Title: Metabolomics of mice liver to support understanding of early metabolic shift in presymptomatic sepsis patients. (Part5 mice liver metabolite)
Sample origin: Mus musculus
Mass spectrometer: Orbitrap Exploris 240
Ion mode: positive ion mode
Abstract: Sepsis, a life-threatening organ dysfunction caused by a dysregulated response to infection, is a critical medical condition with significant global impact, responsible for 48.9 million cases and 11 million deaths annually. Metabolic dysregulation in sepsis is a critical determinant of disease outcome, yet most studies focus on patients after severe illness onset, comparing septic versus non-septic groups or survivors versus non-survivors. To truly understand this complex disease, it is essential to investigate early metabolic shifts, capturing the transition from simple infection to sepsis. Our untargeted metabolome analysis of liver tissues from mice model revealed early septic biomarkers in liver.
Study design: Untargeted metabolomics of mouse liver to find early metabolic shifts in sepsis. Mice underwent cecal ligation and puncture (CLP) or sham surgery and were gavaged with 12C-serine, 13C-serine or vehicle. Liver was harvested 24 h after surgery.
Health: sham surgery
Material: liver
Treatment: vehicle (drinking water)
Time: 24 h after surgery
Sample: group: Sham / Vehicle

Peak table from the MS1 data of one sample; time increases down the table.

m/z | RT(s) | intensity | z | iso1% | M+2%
350.254 | 400 | 1.3e5 | - | - | -
715.924 | 401 | 7.9e5 | 2 | 89 | -
477.618 | 401 | 5.4e5 | 3 | 81 | -
577.280 | 401 | 3.6e5 | 2 | 40 | -
534.312 | 401 | 2.9e5 | 1 | 28 | -
198.160 | 401 | 2.2e5 | - | - | -
308.160 | 401 | 1.6e5 | - | - | -
658.001 | 401 | 1.4e5 | 3 | 125 | -
639.903 | 401 | 1.1e5 | - | - | -
725.467 | 401 | 1.0e5 | - | - | -
564.803 | 401 | 8.6e5 | 2 | 39 | -
564.552 | 401 | 7.4e5 | 2 | 74 | -
202.086 | 401 | 7.3e5 | - | - | -
219.113 | 401 | 7.3e5 | - | - | -
267.168 | 401 | 5.3e5 | - | - | -
86.096 | 401 | 4.6e5 | - | - | -
752.400 | 401 | 3.2e5 | 3 | 98 | -
416.249 | 401 | 2.0e5 | - | - | -
199.126 | 401 | 1.9e5 | - | - | -
253.116 | 401 | 1.7e5 | - | - | -
741.382 | 401 | 1.7e5 | 3 | 148 | -
185.128 | 401 | 1.5e5 | - | - | -
463.751 | 401 | 1.4e5 | - | - | -
186.112 | 401 | 1.0e5 | - | - | -
208.133 | 401 | 8.9e4 | - | - | -
267.134 | 402 | 8.8e5 | - | - | -
226.081 | 402 | 8.0e5 | - | - | -
146.118 | 402 | 7.0e5 | - | - | -
263.139 | 402 | 5.8e5 | - | - | -
375.130 | 402 | 5.7e5 | - | - | -
207.057 | 402 | 5.2e5 | - | - | -
360.213 | 402 | 3.8e5 | - | - | -
397.112 | 402 | 3.4e5 | - | - | -
289.116 | 402 | 3.2e5 | - | - | -
703.904 | 402 | 2.9e5 | 2 | 91 | -
165.091 | 402 | 1.9e5 | - | - | -
209.054 | 402 | 1.6e5 | - | - | -
777.078 | 402 | 1.4e5 | - | - | -
812.078 | 402 | 1.2e5 | 3 | 95 | -
332.218 | 403 | 9.1e5 | - | - | -
360.195 | 403 | 8.4e5 | - | - | -
297.127 | 403 | 5.9e5 | - | - | -
243.170 | 403 | 4.1e5 | - | - | -
429.271 | 403 | 3.3e5 | - | - | -
412.210 | 403 | 3.0e5 | - | - | -
267.180 | 403 | 2.7e5 | - | - | -
354.200 | 403 | 2.6e5 | - | - | -
670.851 | 403 | 2.5e5 | 2 | 78 | -
143.107 | 403 | 2.2e5 | - | - | -
643.356 | 403 | 1.6e5 | - | - | -
336.138 | 403 | 1.6e5 | - | - | -
483.981 | 403 | 1.1e5 | - | - | -
148.039 | 403 | 9.7e4 | - | - | -
554.812 | 403 | 7.9e4 | - | - | -
257.150 | 403 | 5.4e5 | - | - | -
275.160 | 403 | 4.1e5 | - | - | -
481.295 | 403 | 4.0e5 | - | - | -
269.147 | 403 | 3.7e5 | - | - | -
295.115 | 403 | 2.5e5 | - | - | -
73.065 | 403 | 2.3e5 | - | - | -
663.366 | 403 | 1.2e5 | - | - | -
620.364 | 403 | 1.1e5 | - | - | -
622.345 | 403 | 1.1e5 | 2 | 83 | -
117.055 | 403 | 1.0e5 | - | - | -
247.165 | 404 | 9.8e5 | - | - | -
186.149 | 404 | 5.5e5 | - | - | -
393.755 | 404 | 2.1e5 | 2 | 37 | -
578.340 | 404 | 1.7e5 | - | - | -
679.398 | 404 | 1.5e5 | 2 | 97 | -
129.091 | 404 | 1.1e5 | - | - | -
670.359 | 404 | 1.1e5 | - | - | -
276.116 | 404 | 8.7e4 | - | - | -
603.334 | 404 | 8.1e4 | - | - | -
357.215 | 405 | 5.1e5 | 2 | 44 | -
306.191 | 405 | 3.1e5 | - | - | -
713.423 | 405 | 3.0e5 | 1 | 44 | -
318.181 | 405 | 2.9e5 | - | - | -
703.610 | 405 | 2.9e5 | 2 | 57 | -
703.862 | 405 | 2.7e5 | 2 | 48 | -
190.086 | 405 | 1.9e5 | - | - | -
703.357 | 405 | 1.7e5 | - | - | -
730.407 | 405 | 1.6e5 | - | - | -
937.478 | 405 | 1.5e5 | 3 | 160 | -
728.870 | 405 | 1.5e5 | 2 | 64 | -
309.181 | 405 | 1.4e5 | - | - | -
730.574 | 405 | 1.3e5 | - | - | -
524.830 | 405 | 8.3e4 | - | - | -
340.260 | 405 | 5.7e5 | - | - | -
263.142 | 405 | 5.6e5 | - | - | -
206.154 | 405 | 4.4e5 | - | - | -
132.102 | 405 | 4.4e5 | - | - | -
720.377 | 405 | 4.3e5 | 2 | 71 | -
587.977 | 405 | 3.4e5 | 3 | 95 | -
123.117 | 405 | 3.2e5 | - | - | -
525.298 | 405 | 3.0e5 | 2 | 62 | -
310.150 | 405 | 2.8e5 | - | - | -
474.942 | 405 | 2.2e5 | - | - | -
593.667 | 405 | 2.1e5 | 3 | 98 | -
764.919 | 405 | 1.9e5 | - | - | -
209.115 | 405 | 1.8e5 | - | - | -
755.898 | 405 | 1.7e5 | 2 | 101 | -
169.122 | 405 | 1.2e5 | - | - | -
786.846 | 405 | 1.1e5 | - | - | -
151.112 | 405 | 1.1e5 | - | - | -
797.434 | 405 | 9.5e4 | - | - | -
480.588 | 405 | 9.3e4 | - | - | -
271.115 | 405 | 8.8e4 | - | - | -
588.995 | 406 | 6.1e5 | 3 | 82 | -
273.121 | 406 | 6.0e5 | - | - | -
881.461 | 406 | 4.1e5 | 2 | 112 | -
180.102 | 406 | 3.3e5 | - | - | -
518.291 | 406 | 2.6e5 | - | - | -
710.439 | 406 | 2.6e5 | 2 | 118 | -
245.150 | 406 | 2.6e5 | - | - | -
460.276 | 406 | 2.2e5 | - | - | -
595.679 | 406 | 2.0e5 | - | - | -
473.961 | 406 | 1.8e5 | 3 | 112 | -
669.690 | 406 | 1.3e5 | - | - | -
800.429 | 406 | 9.4e4 | - | - | -
281.150 | 407 | 8.5e5 | - | - | -
660.886 | 407 | 8.5e5 | - | - | -
275.113 | 407 | 6.7e5 | - | - | -
660.635 | 407 | 4.6e5 | 2 | 111 | -
315.105 | 407 | 4.6e5 | - | - | -
362.208 | 407 | 3.5e5 | - | - | -
233.102 | 407 | 3.5e5 | - | - | -
529.110 | 407 | 3.4e5 | - | - | -
692.815 | 407 | 3.1e5 | 2 | 66 | -
215.125 | 407 | 2.5e5 | - | - | -
550.338 | 407 | 2.4e5 | - | - | -
535.688 | 407 | 2.2e5 | - | - | -
635.016 | 407 | 2.2e5 | - | - | -
293.123 | 407 | 2.1e5 | - | - | -
117.091 | 407 | 1.9e5 | - | - | -
881.179 | 407 | 1.6e5 | 3 | 103 | -
737.363 | 407 | 1.6e5 | - | - | -
789.931 | 407 | 1.5e5 | - | - | -
498.627 | 407 | 8.7e4 | - | - | -
474.257 | 407 | 3.4e5 | - | - | -
344.207 | 407 | 2.3e5 | - | - | -
652.016 | 407 | 2.1e5 | 3 | 90 | -
530.330 | 407 | 1.6e5 | - | - | -
750.838 | 407 | 1.2e5 | - | - | -
402.269 | 407 | 9.7e4 | - | - | -
117.070 | 407 | 7.7e4 | - | - | -
759.399 | 407 | 7.6e4 | - | - | -
193.143 | 408 | 4.1e5 | - | - | -
783.178 | 408 | 3.6e5 | - | - | -
592.690 | 408 | 3.1e5 | - | - | -
677.859 | 408 | 2.8e5 | - | - | -
782.955 | 408 | 2.3e5 | 3 | 76 | -
676.360 | 408 | 1.9e5 | - | - | -
783.065 | 408 | 1.5e5 | - | - | -
607.342 | 408 | 1.4e5 | - | - | -
880.952 | 408 | 1.2e5 | - | - | -
589.825 | 408 | 9.5e4 | - | - | -
666.868 | 409 | 8.3e5 | 2 | 73 | -
330.239 | 409 | 5.1e5 | - | - | -
682.332 | 409 | 4.1e5 | 3 | 119 | -
306.145 | 409 | 2.6e5 | - | - | -
299.140 | 409 | 2.5e5 | - | - | -
401.276 | 409 | 2.2e5 | - | - | -
88.021 | 409 | 1.9e5 | - | - | -
188.093 | 409 | 1.6e5 | - | - | -
311.207 | 409 | 1.4e5 | - | - | -
328.233 | 409 | 1.4e5 | - | - | -
529.278 | 409 | 1.4e5 | - | - | -
500.308 | 409 | 7.6e5 | - | - | -
681.705 | 409 | 3.3e5 | 3 | 94 | -
628.785 | 409 | 2.5e5 | - | - | -
533.315 | 409 | 2.4e5 | - | - | -
643.660 | 409 | 1.9e5 | - | - | -
847.469 | 409 | 1.8e5 | - | - | -
567.312 | 409 | 1.8e5 | - | - | -
759.061 | 409 | 1.4e5 | - | - | -
832.433 | 409 | 1.2e5 | - | - | -
710.916 | 409 | 1.0e5 | - | - | -
832.305 | 409 | 8.8e4 | - | - | -
728.333 | 410 | 9.8e5 | 2 | 79 | -
556.801 | 410 | 9.8e5 | 2 | 59 | -
608.386 | 410 | 9.7e5 | - | - | -
839.474 | 410 | 4.3e5 | 2 | 103 | -
143.070 | 410 | 2.5e5 | - | - | -
249.127 | 410 | 2.4e5 | - | - | -
127.075 | 410 | 1.3e5 | - | - | -
759.172 | 410 | 1.2e5 | - | - | -
111.044 | 410 | 1.2e5 | - | - | -
399.697 | 410 | 8.6e4 | - | - | -
714.902 | 411 | 1.0e6 | 2 | 77 | -
188.128 | 411 | 7.7e5 | - | - | -
301.152 | 411 | 4.6e5 | - | - | -
495.821 | 411 | 4.3e5 | - | - | -
153.091 | 411 | 3.3e5 | - | - | -
152.107 | 411 | 3.2e5 | - | - | -
803.590 | 411 | 3.0e5 | - | - | -
498.832 | 411 | 2.8e5 | - | - | -
125.096 | 411 | 2.4e5 | - | - | -
202.144 | 411 | 2.3e5 | - | - | -
696.596 | 411 | 2.2e5 | - | - | -
142.123 | 411 | 1.9e5 | - | - | -
